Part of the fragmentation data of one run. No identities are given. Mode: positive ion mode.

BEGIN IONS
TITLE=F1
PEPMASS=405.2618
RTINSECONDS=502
164.105 5
192.136 5
250.175 14
293.134 5
405.262 100
END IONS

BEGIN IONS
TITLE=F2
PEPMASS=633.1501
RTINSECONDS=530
223.061 3
225.058 3
286.007 2
287.007 3
299.063 3
301.059 3
355.073 3
356.068 4
357.068 7
633.149 100
END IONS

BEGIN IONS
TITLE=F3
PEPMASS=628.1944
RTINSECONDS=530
223.064 43
224.066 20
225.044 22
285.009 35
299.062 58
300.062 16
355.069 100
356.072 38
357.068 16
359.030 28
END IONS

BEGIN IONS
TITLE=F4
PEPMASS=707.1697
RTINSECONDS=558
184.073 2
285.008 2
287.008 2
299.061 4
355.070 5
356.068 3
357.069 3
361.025 3
431.087 2
707.169 100
END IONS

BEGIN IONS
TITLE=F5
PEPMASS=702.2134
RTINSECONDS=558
223.061 45
225.042 21
285.010 39
299.062 42
355.069 100
356.072 32
357.068 20
359.026 48
371.102 21
429.089 25
END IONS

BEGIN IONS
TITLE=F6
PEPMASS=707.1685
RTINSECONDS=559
184.073 3
224.066 3
225.052 3
235.094 3
299.061 4
355.072 4
357.071 3
358.062 3
705.353 3
707.169 100
END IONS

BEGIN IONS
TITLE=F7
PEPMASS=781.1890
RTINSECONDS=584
285.007 5
299.058 5
300.064 6
355.069 8
356.068 6
357.066 12
359.030 4
361.029 4
373.097 5
781.187 100
END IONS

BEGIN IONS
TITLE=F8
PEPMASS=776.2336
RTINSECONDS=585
223.062 33
285.009 22
299.061 53
355.069 100
356.070 41
357.069 18
359.028 37
360.028 14
371.102 31
429.089 19
END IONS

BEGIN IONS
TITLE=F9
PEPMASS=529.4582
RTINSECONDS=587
123.040 4
137.057 3
165.055 3
195.100 3
197.077 7
209.076 4
271.117 4
283.119 3
527.445 8
529.459 100
END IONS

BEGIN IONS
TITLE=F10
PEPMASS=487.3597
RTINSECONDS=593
89.059 6
123.044 9
165.088 5
193.081 5
195.098 7
197.077 10
209.073 6
487.361 100
END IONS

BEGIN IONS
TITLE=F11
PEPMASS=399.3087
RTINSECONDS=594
83.084 6
93.066 6
100.074 7
121.061 10
123.042 6
137.056 9
165.093 9
213.110 7
271.156 8
399.307 100
END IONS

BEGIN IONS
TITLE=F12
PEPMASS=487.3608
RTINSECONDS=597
121.061 6
123.041 5
124.043 4
137.056 5
197.076 5
209.083 9
237.107 5
485.307 5
487.362 100
END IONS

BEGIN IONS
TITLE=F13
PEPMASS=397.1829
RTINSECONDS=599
83.085 42
121.066 67
123.039 56
133.086 45
135.116 36
181.086 34
193.082 59
209.077 100
338.344 51
379.317 57
END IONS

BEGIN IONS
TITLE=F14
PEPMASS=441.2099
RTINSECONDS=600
121.066 47
123.039 86
137.056 71
179.106 71
181.083 57
197.078 53
209.077 73
237.110 100
295.155 39
439.232 49
END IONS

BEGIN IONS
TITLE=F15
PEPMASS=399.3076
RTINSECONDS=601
121.063 19
123.041 9
165.090 5
183.065 7
209.076 11
223.093 7
237.111 7
267.125 6
271.159 8
399.308 100
END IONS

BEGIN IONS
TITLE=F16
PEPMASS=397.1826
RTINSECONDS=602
93.072 45
97.101 42
121.062 51
123.041 100
123.115 40
165.087 77
179.071 39
193.084 41
210.080 39
267.121 39
END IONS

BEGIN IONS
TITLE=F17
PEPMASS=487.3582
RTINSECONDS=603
123.041 11
137.057 6
163.074 4
195.100 5
233.184 4
237.107 4
251.086 4
267.119 4
485.346 4
487.362 100
END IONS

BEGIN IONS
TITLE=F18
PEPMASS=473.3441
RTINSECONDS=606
123.040 10
137.056 5
181.083 5
209.079 9
235.131 7
253.138 6
271.112 7
283.112 5
471.324 5
473.344 100
END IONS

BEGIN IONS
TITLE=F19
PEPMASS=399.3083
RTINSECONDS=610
100.074 6
121.062 8
123.041 8
137.055 5
165.091 11
197.085 6
237.106 7
267.114 6
338.344 5
399.308 100
END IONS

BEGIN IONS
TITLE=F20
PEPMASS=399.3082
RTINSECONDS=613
121.064 21
123.041 8
165.091 9
181.082 5
193.083 6
197.080 9
209.077 7
211.094 5
323.148 6
399.308 100
END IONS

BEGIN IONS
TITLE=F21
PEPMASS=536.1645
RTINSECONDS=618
147.065 18
149.044 32
167.055 28
281.051 34
299.061 100
300.063 32
301.060 15
344.975 20
359.029 14
416.035 16
END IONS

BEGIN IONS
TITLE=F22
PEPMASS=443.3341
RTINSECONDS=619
89.060 4
121.063 8
123.039 7
165.092 3
181.080 4
183.061 3
233.189 6
237.113 5
239.087 4
443.335 100
END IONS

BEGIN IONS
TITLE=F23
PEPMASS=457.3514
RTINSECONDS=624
123.041 12
165.052 7
179.067 11
181.083 10
193.081 6
195.098 8
219.096 5
281.131 5
455.339 6
457.351 100
END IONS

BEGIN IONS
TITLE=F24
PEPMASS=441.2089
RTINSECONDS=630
89.058 45
121.063 100
123.041 44
123.080 34
181.082 35
195.101 40
197.079 41
209.077 79
237.107 53
311.147 40
END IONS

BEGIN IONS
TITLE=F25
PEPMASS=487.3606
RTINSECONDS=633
123.042 6
135.080 4
138.059 5
177.090 4
179.143 4
195.098 4
197.078 5
223.095 6
485.247 4
487.360 100
END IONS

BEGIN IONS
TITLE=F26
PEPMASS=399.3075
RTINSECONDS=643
121.065 12
123.078 8
137.057 5
147.082 7
165.089 10
237.110 7
255.120 5
271.153 6
311.153 5
399.308 100
END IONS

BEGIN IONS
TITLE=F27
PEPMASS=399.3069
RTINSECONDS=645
121.063 15
123.041 13
183.061 6
195.098 6
209.074 6
267.117 7
271.153 7
397.321 5
399.309 100
END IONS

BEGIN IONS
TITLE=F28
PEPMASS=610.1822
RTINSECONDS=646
149.045 21
167.054 22
221.083 18
239.094 51
285.009 43
299.060 48
355.069 100
356.069 35
357.067 23
418.997 18
END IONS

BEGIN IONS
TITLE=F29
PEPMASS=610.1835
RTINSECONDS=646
167.054 26
221.083 20
239.094 42
281.048 17
285.009 39
299.061 44
355.070 100
356.071 36
357.067 22
418.994 20
END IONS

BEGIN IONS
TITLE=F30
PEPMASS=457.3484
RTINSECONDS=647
123.040 14
137.057 11
195.098 7
197.076 9
209.073 8
223.098 8
237.107 9
311.145 6
323.146 6
457.351 100
END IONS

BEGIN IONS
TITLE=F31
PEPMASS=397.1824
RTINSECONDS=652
181.083 45
193.081 56
197.080 44
209.076 100
235.134 44
237.111 50
253.141 44
267.121 93
395.200 65
397.180 97
END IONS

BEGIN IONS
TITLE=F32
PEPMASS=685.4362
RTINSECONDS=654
685.436 100
685.575 1
END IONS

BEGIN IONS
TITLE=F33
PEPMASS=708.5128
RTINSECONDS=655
439.204 17
495.264 73
496.268 21
551.327 89
552.333 36
607.391 100
608.396 44
663.453 82
664.454 36
708.512 23
END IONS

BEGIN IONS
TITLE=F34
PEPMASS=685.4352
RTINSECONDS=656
685.435 100
END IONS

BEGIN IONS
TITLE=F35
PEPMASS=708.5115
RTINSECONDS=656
439.204 19
495.265 88
496.267 26
551.328 84
552.332 43
607.390 100
608.394 37
663.453 79
664.458 37
708.513 18
END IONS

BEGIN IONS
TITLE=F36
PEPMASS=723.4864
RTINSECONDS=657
495.265 24
496.270 8
551.329 30
552.331 8
607.391 23
608.396 10
663.453 15
664.456 8
685.434 100
686.438 35
END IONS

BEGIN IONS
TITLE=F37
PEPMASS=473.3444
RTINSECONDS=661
123.039 12
179.109 5
197.081 5
209.078 5
210.079 6
417.294 5
471.336 8
473.347 100
END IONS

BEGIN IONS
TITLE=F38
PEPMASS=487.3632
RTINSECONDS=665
123.041 7
179.069 5
181.087 4
183.058 4
193.080 5
197.081 9
209.078 10
485.277 4
487.362 100
END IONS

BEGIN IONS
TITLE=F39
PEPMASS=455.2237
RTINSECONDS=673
121.062 47
123.041 53
179.106 39
191.067 41
193.083 81
195.098 39
209.081 100
267.121 66
453.210 44
453.297 37
END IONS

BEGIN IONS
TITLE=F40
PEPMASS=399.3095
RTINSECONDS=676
121.065 15
137.056 8
181.085 14
195.095 5
207.099 5
209.073 8
237.108 5
267.118 5
397.172 5
399.310 100
END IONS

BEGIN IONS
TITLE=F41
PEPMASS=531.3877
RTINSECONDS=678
123.040 11
137.058 7
179.067 4
181.083 4
197.079 6
237.109 4
253.106 4
311.152 5
529.262 6
531.388 100
END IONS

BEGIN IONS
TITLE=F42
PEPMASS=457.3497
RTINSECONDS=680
123.043 9
137.058 11
179.065 5
181.083 5
237.108 7
251.125 5
457.349 100
END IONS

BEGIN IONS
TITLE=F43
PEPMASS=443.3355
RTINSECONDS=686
165.051 3
195.098 3
197.079 5
209.082 3
237.109 4
295.152 4
311.149 3
441.214 3
441.319 4
443.336 100
END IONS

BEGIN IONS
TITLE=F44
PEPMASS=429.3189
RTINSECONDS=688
123.040 14
183.058 5
195.102 8
197.077 6
267.123 5
429.318 100
END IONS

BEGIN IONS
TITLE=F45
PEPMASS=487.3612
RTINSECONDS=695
123.041 10
137.058 3
169.047 3
179.070 3
181.081 3
195.099 5
485.344 5
487.362 100
END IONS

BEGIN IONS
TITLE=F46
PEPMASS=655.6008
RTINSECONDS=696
124.046 3
137.058 4
138.064 4
195.096 4
197.080 7
251.126 6
293.133 5
337.168 5
653.581 5
655.598 100
END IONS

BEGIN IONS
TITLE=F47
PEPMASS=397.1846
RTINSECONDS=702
124.046 63
207.102 60
209.079 78
223.093 86
237.114 100
239.087 80
251.125 69
267.121 69
395.206 83
397.188 63
END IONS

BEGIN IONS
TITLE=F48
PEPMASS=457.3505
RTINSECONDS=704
123.041 18
179.068 7
195.100 11
197.075 7
211.094 7
237.108 9
255.124 12
267.122 8
295.152 13
457.350 100
END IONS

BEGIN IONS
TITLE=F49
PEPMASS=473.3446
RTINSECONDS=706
123.040 6
165.075 5
181.082 6
193.085 5
197.082 11
383.207 5
473.346 100
END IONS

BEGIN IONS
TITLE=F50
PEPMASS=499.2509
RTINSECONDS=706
123.042 96
179.067 42
181.082 100
195.097 40
197.083 65
223.097 42
237.108 48
255.123 47
265.108 65
499.244 42
END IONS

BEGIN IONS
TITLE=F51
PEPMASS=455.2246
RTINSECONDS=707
121.061 38
123.041 100
153.051 40
207.099 40
209.077 67
223.092 39
267.121 47
279.122 44
452.303 39
453.246 37
END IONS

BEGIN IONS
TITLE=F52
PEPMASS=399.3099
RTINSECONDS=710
123.041 11
165.092 5
193.085 5
209.079 9
271.150 5
397.221 5
399.308 100
END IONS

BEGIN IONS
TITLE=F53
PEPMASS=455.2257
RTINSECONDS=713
123.040 100
123.077 58
179.067 56
193.080 100
197.081 49
209.078 68
237.143 49
269.133 55
323.142 50
455.223 55
END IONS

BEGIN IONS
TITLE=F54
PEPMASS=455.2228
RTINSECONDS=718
123.040 100
137.055 37
181.081 56
193.085 58
197.080 45
235.129 42
237.107 44
253.104 44
267.121 41
325.163 41
END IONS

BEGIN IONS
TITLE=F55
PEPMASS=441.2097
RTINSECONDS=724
123.040 100
137.054 50
163.072 37
179.067 39
181.085 56
183.062 38
197.077 52
235.132 36
251.123 37
311.145 42
END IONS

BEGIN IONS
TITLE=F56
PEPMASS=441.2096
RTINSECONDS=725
80.945 31
123.040 100
177.088 34
179.070 31
193.080 34
197.074 41
237.111 53
251.123 34
295.151 37
311.148 31
END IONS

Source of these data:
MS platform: maXis
Study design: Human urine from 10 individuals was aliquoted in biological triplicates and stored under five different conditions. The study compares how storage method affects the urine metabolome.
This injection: run type: blank
Dataset: Urine Storage Study 5.16.22
